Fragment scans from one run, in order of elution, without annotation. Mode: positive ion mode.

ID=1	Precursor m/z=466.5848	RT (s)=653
Ion m/z   RA
-------------------
464.522   100
464.268   31
463.779   34
419.464   32
394.323   47
362.925   31
352.811   43
350.256   45
332.821   46
330.249   33
270.279   40
252.873   40
243.294   34
226.946   60
214.266   47
184.894   32
175.075   33
158.964   38

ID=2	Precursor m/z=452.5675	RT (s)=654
Ion m/z   RA
-------------------
449.422   69
430.928   92
371.157   94
370.819   69
357.325   74
317.829   86
298.327   92
282.310   94
258.238   69
254.295   100
252.874   100
248.166   84
198.993   92
181.953   76
180.982   74
173.153   80
171.051   73
111.958   96

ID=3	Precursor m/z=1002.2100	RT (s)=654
Ion m/z   RA
-------------------
974.910   9
854.653   8
812.763   8
741.529   8
702.889   15
592.827   9
522.591   13
496.563   24
495.568   33
494.564   100
483.066   8
444.869   9
430.910   17
379.887   8
376.964   9
312.297   8
226.951   24
158.965   13

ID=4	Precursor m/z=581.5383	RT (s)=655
Ion m/z   RA
-------------------
579.642   35
579.609   45
578.650   65
578.364   46
508.541   35
448.919   30
444.877   30
442.864   31
379.918   35
362.929   57
306.900   41
298.316   32
271.322   32
254.286   30
243.194   32
242.924   60
226.947   100
214.151   31

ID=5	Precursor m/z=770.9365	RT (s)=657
Ion m/z   RA
-------------------
768.668   15
750.565   11
706.933   11
702.867   13
634.867   19
566.884   37
522.623   12
498.901   30
430.913   31
362.926   26
265.138   11
240.904   11
226.954   100
212.081   11
190.903   10
180.964   10
158.962   10
108.076   12

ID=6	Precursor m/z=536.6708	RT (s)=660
Ion m/z   RA
-------------------
534.820   59
534.355   100
533.569   76
533.415   62
533.321   53
532.880   54
520.578   75
505.813   58
499.275   89
493.534   71
471.796   92
441.216   58
385.145   57
371.157   52
366.162   58
336.935   58
271.320   52
226.955   60

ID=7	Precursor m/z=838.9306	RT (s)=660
Ion m/z   RA
-------------------
836.589   11
835.596   11
773.541   10
771.539   16
770.849   15
702.864   40
636.886   11
634.871   22
566.889   36
535.027   10
498.902   10
494.560   10
430.913   20
362.927   15
291.185   10
227.949   10
226.951   100
158.967   12

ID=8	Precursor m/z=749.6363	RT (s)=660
Ion m/z   RA
-------------------
747.843   57
747.499   100
746.850   52
732.547   19
731.539   11
711.384   27
710.378   33
709.372   46
544.148   11
496.582   11
495.571   11
456.827   15
447.164   11
370.857   12
325.057   11
226.950   24
200.957   14
158.959   12

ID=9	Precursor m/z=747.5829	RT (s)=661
Ion m/z   RA
-------------------
745.836   29
745.420   22
744.822   35
744.481   37
732.545   24
731.559   28
711.387   45
710.368   42
709.381   100
608.883   21
522.594   22
498.895   25
495.569   27
494.564   37
488.873   21
472.921   35
226.949   69
200.953   29

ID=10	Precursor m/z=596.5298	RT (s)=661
Ion m/z   RA
-------------------
594.658   47
556.857   35
554.455   34
553.447   44
525.283   36
508.350   34
494.565   56
483.289   41
430.911   41
362.927   100
347.278   35
322.862   36
320.871   35
284.324   38
226.951   91
194.938   34
185.129   40
135.119   34

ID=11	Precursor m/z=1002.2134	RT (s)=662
Ion m/z   RA
-------------------
939.584   11
938.590   14
932.698   9
856.965   9
749.517   9
660.801   12
522.595   15
496.575   24
495.567   23
494.563   100
487.323   9
457.823   11
440.077   10
406.703   9
393.461   11
362.920   14
320.864   15
226.951   50

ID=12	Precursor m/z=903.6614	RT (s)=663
Ion m/z   RA
-------------------
902.144   27
770.858   37
662.322   28
634.872   25
608.287   29
607.288   65
606.283   64
593.278   23
575.266   24
547.263   23
546.273   24
521.256   41
520.245   100
519.241   32
493.250   29
460.228   28
226.951   74
158.966   45

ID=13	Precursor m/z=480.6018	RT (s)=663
Ion m/z   RA
-------------------
478.716   65
478.241   79
460.506   53
442.309   68
441.299   100
438.447   54
416.758   65
414.130   56
406.744   63
263.155   79
263.119   69
256.257   53
243.300   66
228.232   53
190.916   71
185.034   53
158.960   56
128.113   51

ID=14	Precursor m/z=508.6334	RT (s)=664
Ion m/z   RA
-------------------
506.564   48
506.263   24
462.352   19
441.302   24
347.259   19
327.019   20
326.343   18
293.103   25
284.296   35
271.323   19
270.312   29
257.263   21
256.265   100
244.272   22
226.946   20
196.896   21
150.107   22
96.897    23

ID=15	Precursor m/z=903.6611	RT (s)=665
Ion m/z   RA
-------------------
770.866   23
770.847   26
635.287   23
634.878   26
607.288   26
606.284   51
593.260   28
575.268   28
549.283   23
533.256   29
520.243   83
519.238   45
498.910   26
492.261   24
460.222   40
430.920   22
362.927   55
226.951   100

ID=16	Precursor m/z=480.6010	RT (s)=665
Ion m/z   RA
-------------------
478.535   53
478.234   74
477.410   56
448.381   65
441.300   100
439.509   63
411.112   63
341.984   59
329.135   51
296.334   54
285.967   57
259.282   69
257.299   53
254.279   72
247.934   51
243.946   94
226.950   53
158.962   53

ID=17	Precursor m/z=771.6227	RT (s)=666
Ion m/z   RA
-------------------
769.528   12
768.648   8
702.861   16
635.875   11
634.871   37
568.896   11
566.891   26
561.333   11
522.590   10
499.908   9
498.899   59
494.562   10
431.908   10
430.912   41
364.937   8
362.926   27
293.190   7
226.950   100

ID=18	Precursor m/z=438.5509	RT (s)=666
Ion m/z   RA
-------------------
436.269   61
403.399   42
399.187   53
375.081   41
372.166   58
371.161   79
370.145   40
369.173   39
305.933   56
303.148   39
302.213   42
301.171   70
284.295   100
217.162   35
215.266   44
214.251   44
158.961   37
148.141   36

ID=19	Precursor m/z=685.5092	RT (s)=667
Ion m/z   RA
-------------------
683.432   100
683.366   45
681.383   38
674.182   42
664.467   37
650.456   35
614.330   41
558.766   37
548.456   75
495.457   37
479.025   36
388.856   38
362.937   40
280.895   39
265.189   39
237.932   35
226.947   61
158.962   66

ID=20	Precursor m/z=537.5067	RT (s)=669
Ion m/z   RA
-------------------
535.288   88
534.844   61
521.565   68
508.562   87
507.300   66
496.513   78
494.560   62
492.561   83
439.448   65
355.816   66
336.927   62
336.813   70
318.791   100
284.327   100
269.968   64
252.882   91
200.949   62
131.074   60

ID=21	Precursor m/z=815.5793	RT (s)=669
Ion m/z   RA
-------------------
813.636   5
770.481   3
769.481   9
750.515   4
749.620   4
749.511   17
748.508   63
747.501   100
669.779   3
520.307   5
519.295   11
470.284   7
469.279   19
447.287   3
387.047   3
226.947   5

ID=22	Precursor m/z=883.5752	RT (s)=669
Ion m/z   RA
-------------------
881.641   4
881.588   5
750.515   6
749.505   13
748.506   48
747.501   100
617.402   4
609.266   3
519.296   6
498.908   4
472.948   4
469.279   15
307.182   4
228.955   3
226.951   4
189.169   3
124.100   4
92.058    3

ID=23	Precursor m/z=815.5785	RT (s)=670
Ion m/z   RA
-------------------
815.576   3
770.485   3
769.482   3
749.509   15
748.506   43
747.504   100
519.295   7
469.280   20

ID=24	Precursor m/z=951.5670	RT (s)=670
Ion m/z   RA
-------------------
906.463   22
905.461   30
770.476   15
769.482   10
750.515   11
749.509   22
748.506   38
747.503   100
621.285   9
559.291   13
555.451   9
523.609   9
522.592   19
519.296   10
509.276   9
470.284   10
469.283   8
226.949   14

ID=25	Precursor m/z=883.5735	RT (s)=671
Ion m/z   RA
-------------------
881.762   3
881.589   4
879.756   4
750.518   3
749.512   12
748.506   41
747.504   100
519.297   7
470.287   6
469.282   11
456.854   3
326.301   3
226.951   4
97.031    4

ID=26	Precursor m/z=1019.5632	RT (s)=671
Ion m/z   RA
-------------------
974.448   16
973.447   29
770.480   9
769.486   18
749.508   21
748.512   51
747.502   100
522.593   9
509.270   14
508.536   12
507.145   8
498.898   9
495.563   9
494.569   17
493.556   9
469.342   9
469.290   14
299.073   13

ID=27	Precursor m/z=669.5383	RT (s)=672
Ion m/z   RA
-------------------
667.490   40
667.416   39
666.992   71
658.965   28
658.510   34
647.779   32
605.509   33
598.511   29
498.900   52
437.364   27
430.912   84
362.930   100
340.169   29
305.186   28
227.124   28
226.952   91
214.135   28
163.147   28

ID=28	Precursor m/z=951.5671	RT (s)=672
Ion m/z   RA
-------------------
951.569   13
949.571   22
907.457   15
905.463   22
771.474   11
769.489   20
752.637   11
749.507   18
748.502   67
747.504   100
622.271   16
593.271   17
559.288   17
522.602   53
519.295   12
504.243   13
469.276   24
226.949   43

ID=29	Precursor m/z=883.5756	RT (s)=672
Ion m/z   RA
-------------------
881.701   7
881.595   7
837.472   6
750.510   7
749.512   35
748.505   62
747.503   100
522.596   8
520.290   7
494.567   11
469.282   20
447.896   6
362.928   7
336.848   6
285.235   6
226.952   7
219.111   7
97.107    6

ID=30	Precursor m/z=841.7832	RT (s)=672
Ion m/z   RA
-------------------
839.683   20
703.861   15
702.850   28
586.464   15
585.460   22
566.891   47
544.437   15
522.592   20
462.237   21
430.918   33
362.930   16
306.892   15
294.942   20
291.191   25
228.948   21
226.951   100
165.133   14
116.108   15

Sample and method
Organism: Cyanobacteria
Acquired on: maXis
Preparation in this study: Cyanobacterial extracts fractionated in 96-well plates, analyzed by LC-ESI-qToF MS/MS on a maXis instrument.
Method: LC-ESI-qToF MS/MS, maXis
Title: Cyanobacteria
